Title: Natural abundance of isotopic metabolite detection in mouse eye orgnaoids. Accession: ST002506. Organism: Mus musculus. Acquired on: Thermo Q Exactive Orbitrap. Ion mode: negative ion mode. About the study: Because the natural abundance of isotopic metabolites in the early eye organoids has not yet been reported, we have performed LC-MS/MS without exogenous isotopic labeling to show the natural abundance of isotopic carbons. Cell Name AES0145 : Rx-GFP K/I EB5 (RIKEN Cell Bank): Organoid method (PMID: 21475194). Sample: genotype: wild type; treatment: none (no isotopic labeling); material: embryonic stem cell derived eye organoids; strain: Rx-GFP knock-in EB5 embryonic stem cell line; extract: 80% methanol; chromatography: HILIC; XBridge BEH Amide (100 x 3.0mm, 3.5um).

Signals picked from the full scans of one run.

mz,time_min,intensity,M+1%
198.9755,10.31,1.9e5,-
812.0574,10.31,1.8e5,-
130.1278,10.31,1.6e5,-
157.0118,10.31,1.5e5,-
597.0173,10.31,1.3e5,-
426.0360,10.31,1.2e5,-
276.0524,10.31,1.1e5,-
515.0135,10.31,1.1e5,-
148.9797,10.31,1.1e5,-
176.0935,10.31,1.0e5,-
223.1093,10.31,9.5e4,-
159.0768,10.31,6.8e4,-
115.0764,10.31,6.6e4,-
140.9733,10.33,6.6e5,-
648.0488,10.33,5.4e5,-
410.0480,10.33,4.7e5,-
283.0285,10.33,4.4e5,-
89.0030,10.33,4.4e5,-
418.0111,10.33,2.4e5,-
574.0541,10.33,2.3e5,-
329.0619,10.33,2.2e5,-
336.0079,10.33,2.0e5,-
656.0592,10.33,1.3e5,-
171.0380,10.33,1.3e5,-
328.0451,10.36,6.0e5,-
286.1020,10.36,1.1e5,-
140.9978,10.39,2.9e5,-
82.0034,10.39,1.7e5,-
116.0758,10.39,1.5e5,-
347.0449,10.39,1.3e5,-
567.0473,10.39,1.3e5,-
265.0414,10.39,1.2e5,-
492.0658,10.39,1.1e5,-
242.0753,10.39,8.8e4,-
167.0439,10.39,8.7e4,-
330.0541,10.39,8.5e4,-
676.0255,10.41,2.9e5,-
146.0505,10.41,2.8e5,-
687.0624,10.41,2.4e5,-
141.0341,10.41,1.9e5,-
